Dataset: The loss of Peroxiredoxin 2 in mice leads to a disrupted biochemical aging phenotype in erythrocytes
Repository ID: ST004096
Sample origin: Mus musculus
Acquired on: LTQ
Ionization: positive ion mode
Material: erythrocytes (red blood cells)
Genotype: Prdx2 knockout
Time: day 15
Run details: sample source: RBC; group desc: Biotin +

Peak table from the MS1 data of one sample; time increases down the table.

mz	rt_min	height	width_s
862.8	6.23	7.4e4	3
439.3	6.23	6.3e4	4
223.1	6.23	6.3e4	23
440.1	6.23	6.3e4	9
585.8	6.23	5.4e4	2
665.7	6.23	3.9e4	8
801.9	6.23	3.5e4	8
300.1	6.23	3.5e4	12
482.0	6.23	3.1e4	4
864.1	6.23	2.9e4	2
498.2	6.23	2.9e4	11
729.7	6.23	2.8e4	4
877.6	6.23	2.7e4	5
220.9	6.23	2.6e4	3
594.9	6.23	2.6e4	5
470.2	6.23	2.4e4	8
493.3	6.23	2.4e4	2
610.1	6.23	2.2e4	6
458.2	6.23	2.1e4	7
244.2	6.23	2.1e4	2
262.9	6.23	1.7e4	2
731.9	6.23	1.5e4	3
632.2	6.23	1.4e4	4
436.8	6.24	8.1e4	4
832.8	6.24	8.0e4	6
179.0	6.24	7.1e4	12
445.3	6.24	6.4e4	5
438.4	6.24	5.9e4	5
303.8	6.24	4.8e4	6
183.0	6.24	4.8e4	8
719.9	6.24	4.7e4	5
284.2	6.24	3.6e4	10
154.5	6.24	3.0e4	4
510.5	6.24	2.9e4	4
666.7	6.24	2.8e4	2
255.2	6.24	2.8e4	4
844.4	6.24	2.5e4	4
706.6	6.24	2.3e4	7
705.9	6.24	2.2e4	6
552.5	6.24	2.2e4	2
288.1	6.24	2.1e4	7
712.1	6.24	2.0e4	4
820.9	6.24	1.9e4	4
914.3	6.24	1.7e4	11
678.7	6.24	1.6e4	4
542.3	6.24	1.6e4	5
479.1	6.25	5.5e4	9
873.9	6.25	3.3e4	4
266.1	6.25	3.2e4	4
450.1	6.25	3.2e4	6
534.2	6.25	3.1e4	7
722.8	6.25	2.7e4	5
270.2	6.25	2.7e4	12
531.2	6.25	2.7e4	6
301.0	6.25	2.4e4	10
331.7	6.25	2.2e4	2
250.1	6.25	2.1e4	10
579.7	6.25	2.0e4	4
902.8	6.25	1.7e4	3
575.4	6.25	1.4e4	4
561.5	6.25	1.2e4	3
611.4	6.25	6.1e4	4
407.1	6.25	4.1e4	2
552.0	6.25	3.5e4	5
534.4	6.25	3.2e4	3
251.1	6.25	3.1e4	14
800.9	6.25	3.0e4	4
414.2	6.25	2.9e4	6
556.3	6.25	2.6e4	6
286.9	6.25	2.5e4	1
252.1	6.25	2.3e4	8
866.1	6.25	2.3e4	4
915.7	6.25	1.9e4	3
461.2	6.25	1.7e4	7
661.8	6.25	1.6e4	6
803.5	6.26	7.4e4	2
808.9	6.26	7.2e4	3
393.1	6.26	7.1e4	2
842.5	6.26	5.6e4	3
447.3	6.26	5.5e4	3
802.3	6.26	5.0e4	6
840.1	6.26	4.3e4	2
427.0	6.26	4.1e4	6
780.4	6.26	4.1e4	2
741.1	6.26	4.0e4	3
495.1	6.26	4.0e4	3
510.1	6.26	3.7e4	2
774.6	6.26	3.6e4	3
819.9	6.26	3.5e4	3
873.0	6.26	3.5e4	3
821.4	6.26	3.4e4	2
724.1	6.26	3.3e4	2
306.3	6.26	3.2e4	3
848.7	6.26	2.9e4	3
921.4	6.26	2.9e4	7
721.0	6.26	2.7e4	3
723.2	6.26	2.6e4	3
900.6	6.26	2.6e4	2
347.1	6.26	2.3e4	7
635.8	6.26	2.2e4	3
475.3	6.26	2.1e4	8
464.1	6.26	2.0e4	5
659.0	6.26	2.0e4	6
409.9	6.26	8.3e4	5
851.5	6.26	6.9e4	2
809.3	6.26	5.3e4	3
822.6	6.26	5.3e4	2
778.3	6.26	5.2e4	3
273.2	6.26	4.9e4	2
407.9	6.26	4.3e4	2
449.5	6.26	4.0e4	5
548.5	6.26	3.8e4	4
437.5	6.26	3.8e4	3
323.6	6.26	3.7e4	5
297.1	6.26	3.7e4	15
318.8	6.26	3.6e4	4
838.6	6.26	3.5e4	3
259.2	6.26	3.4e4	2
387.3	6.26	3.4e4	9
415.5	6.26	3.2e4	4
849.7	6.26	3.2e4	4
430.3	6.26	2.9e4	3
315.1	6.26	2.8e4	8
847.6	6.26	2.8e4	4
622.5	6.26	2.7e4	2
798.5	6.26	2.7e4	2
508.2	6.26	2.6e4	3
373.2	6.26	2.6e4	3
343.4	6.26	2.6e4	3
344.2	6.26	2.5e4	3
747.5	6.26	2.5e4	4
443.4	6.26	2.5e4	5
337.5	6.26	2.5e4	2
760.5	6.26	2.4e4	4
547.6	6.26	2.4e4	4
269.1	6.26	2.4e4	17
716.4	6.26	2.3e4	4
688.0	6.26	2.2e4	5
572.1	6.26	2.2e4	3
796.7	6.26	2.2e4	3
694.6	6.26	2.1e4	4
671.7	6.26	2.1e4	7
920.5	6.26	2.1e4	6
739.9	6.26	2.0e4	10
770.2	6.26	1.9e4	2
452.9	6.26	1.9e4	3
693.4	6.26	1.8e4	3
459.3	6.26	1.8e4	4
741.5	6.26	1.7e4	3
713.3	6.26	1.5e4	4
363.3	6.26	1.3e4	3
371.2	6.26	1.3e4	5
752.5	6.26	1.2e4	3
352.0	6.26	1.2e4	4
586.1	6.27	7.2e4	5
519.1	6.27	5.2e4	4
278.3	6.27	5.1e4	5
356.2	6.27	4.0e4	4
702.3	6.27	3.3e4	6
540.3	6.27	3.2e4	3
218.1	6.27	3.1e4	12
403.2	6.27	2.9e4	4
268.2	6.27	2.9e4	13
320.1	6.27	2.9e4	4
876.7	6.27	2.8e4	2
504.4	6.27	2.7e4	2
388.1	6.27	2.7e4	3
849.2	6.27	2.6e4	3
477.2	6.27	2.5e4	3
235.1	6.27	2.4e4	15
479.9	6.27	2.3e4	3
799.9	6.27	2.2e4	4
265.1	6.27	2.1e4	10
341.2	6.27	1.6e4	6
918.0	6.27	1.4e4	3
485.1	6.27	1.4e4	2
628.5	6.27	1.4e4	4
882.4	6.27	1.3e4	3
432.4	6.28	7.5e4	4
412.6	6.28	5.7e4	6
428.1	6.28	4.6e4	4
328.4	6.28	4.0e4	2
295.1	6.28	3.7e4	3
493.7	6.28	2.9e4	3
703.4	6.28	2.8e4	4
256.1	6.28	2.7e4	19
261.2	6.28	2.3e4	11
376.1	6.28	2.0e4	3
389.4	6.28	2.0e4	13
777.5	6.28	1.9e4	3
377.3	6.28	1.9e4	3
281.1	6.28	1.9e4	12
772.6	6.28	1.8e4	4
402.5	6.28	1.7e4	3
346.1	6.28	1.4e4	3
677.6	6.28	1.3e4	3
365.1	6.28	1.2e4	6
104.2	6.28	5.9e4	2
100.2	6.28	3.5e4	19
294.1	6.28	3.4e4	2
293.2	6.28	2.9e4	5
243.1	6.28	2.6e4	9
222.0	6.28	2.6e4	26
317.0	6.28	2.5e4	4
456.2	6.28	2.2e4	8
444.3	6.28	1.8e4	5
476.1	6.28	1.8e4	1
335.3	6.28	1.7e4	4
466.9	6.28	1.6e4	2
263.0	6.28	1.3e4	14
546.4	6.29	2.1e4	6
219.0	6.30	3.0e4	15
546.0	6.30	2.5e4	4
322.7	6.30	2.3e4	2
332.9	6.30	1.7e4	3
331.9	6.30	1.6e4	4
624.1	6.31	1.1e4	2
203.0	6.31	6.0e4	10
804.4	6.31	3.2e4	2
317.9	6.31	2.6e4	4
229.1	6.32	6.5e4	6
192.0	6.32	3.5e4	15
230.1	6.32	3.1e4	4
274.1	6.32	2.7e4	6
368.2	6.32	1.5e4	7
185.1	6.33	8.2e4	31
262.0	6.33	3.1e4	6
254.1	6.33	2.1e4	16
368.7	6.33	1.7e4	7
138.2	6.33	2.4e4	34
404.5	6.33	1.6e4	3
291.0	6.33	1.5e4	2
276.1	6.33	1.3e4	5
275.1	6.33	1.2e4	11
249.0	6.33	1.2e4	7
213.0	6.34	3.1e4	23
308.9	6.34	3.1e4	12
244.1	6.34	1.9e4	7
258.0	6.34	1.7e4	10
326.3	6.34	1.4e4	7
334.9	6.34	1.3e4	4
184.1	6.35	7.3e4	22
271.1	6.35	2.1e4	4
340.2	6.35	1.6e4	5
405.4	6.35	1.5e4	2
386.3	6.35	1.2e4	6
303.0	6.35	1.2e4	4
470.2	6.35	1.2e4	2
202.0	6.35	6.2e4	16
233.2	6.35	3.3e4	6
231.0	6.35	2.6e4	10
329.1	6.35	2.1e4	10
311.8	6.35	1.8e4	5
390.4	6.35	1.5e4	6
439.1	6.35	1.4e4	2
316.6	6.35	1.4e4	4
171.2	6.36	6.1e4	20
147.1	6.36	4.8e4	29
336.1	6.36	3.7e4	5
316.0	6.36	2.3e4	9
226.0	6.36	2.2e4	17
267.1	6.36	2.1e4	6
418.3	6.36	1.2e4	1
365.9	6.36	1.1e4	5
409.6	6.37	5.2e4	6
237.1	6.37	2.5e4	10
216.1	6.37	2.4e4	20
310.0	6.37	2.0e4	5
413.5	6.37	1.9e4	6
453.3	6.37	1.4e4	4
188.0	6.37	3.1e4	13
257.1	6.37	2.9e4	10
253.1	6.37	1.9e4	15
286.0	6.37	1.9e4	12
444.3	6.37	1.6e4	3
360.0	6.37	1.2e4	4
294.2	6.37	1.2e4	2
259.8	6.38	4.6e4	16
225.0	6.38	2.9e4	11
285.1	6.38	2.6e4	9
241.1	6.38	2.5e4	11
363.1	6.38	2.1e4	4
286.9	6.38	1.6e4	6
364.2	6.38	1.6e4	3
125.1	6.38	1.6e4	8
306.3	6.38	1.3e4	1
526.1	6.39	4.2e4	13
227.0	6.39	2.9e4	12
228.1	6.39	2.5e4	12
122.3	6.39	1.9e4	2
287.0	6.39	1.9e4	11
315.0	6.39	1.8e4	5
322.2	6.39	1.5e4	8
338.6	6.39	1.5e4	2
142.2	6.39	1.4e4	17
345.2	6.39	1.3e4	2
387.2	6.39	1.1e4	2
150.1	6.39	7.7e4	31
114.2	6.39	5.2e4	43
297.9	6.39	3.5e4	9
162.1	6.39	3.4e4	27
299.0	6.39	3.0e4	14
220.0	6.39	2.9e4	16
527.1	6.39	2.4e4	8
215.1	6.39	2.4e4	12
363.8	6.39	2.0e4	6
339.5	6.39	1.2e4	2
418.9	6.40	2.6e4	3
158.2	6.40	1.7e4	23
312.0	6.40	1.6e4	15
327.1	6.40	1.2e4	5
393.2	6.40	1.2e4	8
329.8	6.40	3.3e4	11
133.1	6.40	2.8e4	41
314.0	6.40	2.4e4	3
540.2	6.40	2.2e4	4
242.0	6.40	2.1e4	10
293.9	6.40	1.8e4	3
468.8	6.40	1.5e4	11
495.1	6.40	1.2e4	6
344.1	6.40	1.1e4	6
124.1	6.41	8.4e4	34
410.2	6.41	5.7e4	3
210.9	6.41	4.0e4	22
214.1	6.41	2.8e4	16
804.3	6.41	2.0e4	3
136.1	6.42	6.3e4	28
170.1	6.42	4.5e4	35
193.2	6.42	4.4e4	23
245.2	6.42	4.3e4	11
323.3	6.42	4.2e4	8
409.4	6.42	4.1e4	4
804.7	6.42	3.9e4	9
408.6	6.42	2.7e4	4
310.9	6.42	1.9e4	11
132.1	6.42	1.5e4	38
340.6	6.42	1.4e4	4
427.0	6.42	1.3e4	2
351.9	6.42	1.2e4	2
134.2	6.42	2.6e4	30
363.4	6.43	1.5e4	3
376.3	6.43	1.1e4	6
344.9	6.43	1.1e4	3
209.1	6.44	4.9e4	7
363.9	6.45	1.1e4	1
144.2	6.46	1.5e4	19
407.4	6.47	1.2e4	3
238.0	6.48	1.4e4	10
209.1	6.49	4.7e4	11
256.1	6.49	1.7e4	10
146.1	6.49	2.1e4	28
156.2	6.49	1.7e4	20
390.3	6.49	1.1e4	10
482.8	6.51	2.2e4	13
118.2	6.51	2.1e4	36
803.9	6.51	1.3e4	3
410.3	6.51	2.9e4	7
128.2	6.52	1.6e4	24
369.3	6.55	2.6e4	15
805.1	6.60	2.5e4	4
411.7	6.60	4.3e4	11
330.1	6.61	1.3e4	5
126.2	6.64	1.5e4	3
805.6	6.68	1.5e4	5
256.1	6.69	1.4e4	10
131.1	6.69	2.7e4	42
140.2	6.69	1.5e4	34
419.1	6.69	1.5e4	6
410.9	6.74	2.6e4	8
805.9	6.74	1.2e4	5
806.6	6.76	1.3e4	6
804.6	6.77	1.6e4	7
805.4	6.80	1.7e4	7
145.1	6.81	4.3e4	16
116.2	6.81	2.2e4	19
106.1	6.81	2.0e4	4
410.3	6.81	1.7e4	9
120.1	6.91	2.9e4	2
106.1	6.91	2.5e4	2
804.8	6.92	1.5e4	4
303.4	6.93	1.1e4	3
411.8	6.95	2.2e4	18
126.2	6.97	2.2e4	3
805.3	6.98	1.8e4	12
336.4	7.03	1.3e4	2
411.5	7.07	2.5e4	7
411.0	7.09	2.6e4	8
409.9	7.09	1.1e4	4
411.9	7.13	1.8e4	4
410.4	7.14	1.7e4	15
336.8	7.17	2.2e4	4
354.2	7.17	2.2e4	2
148.1	7.23	5.5e4	4
804.9	7.23	1.4e4	8
412.1	7.27	1.8e4	4
805.3	7.27	1.6e4	9
410.2	7.30	1.7e4	10
336.5	7.34	1.9e4	2
412.7	7.35	1.2e4	5
805.0	7.41	1.2e4	3
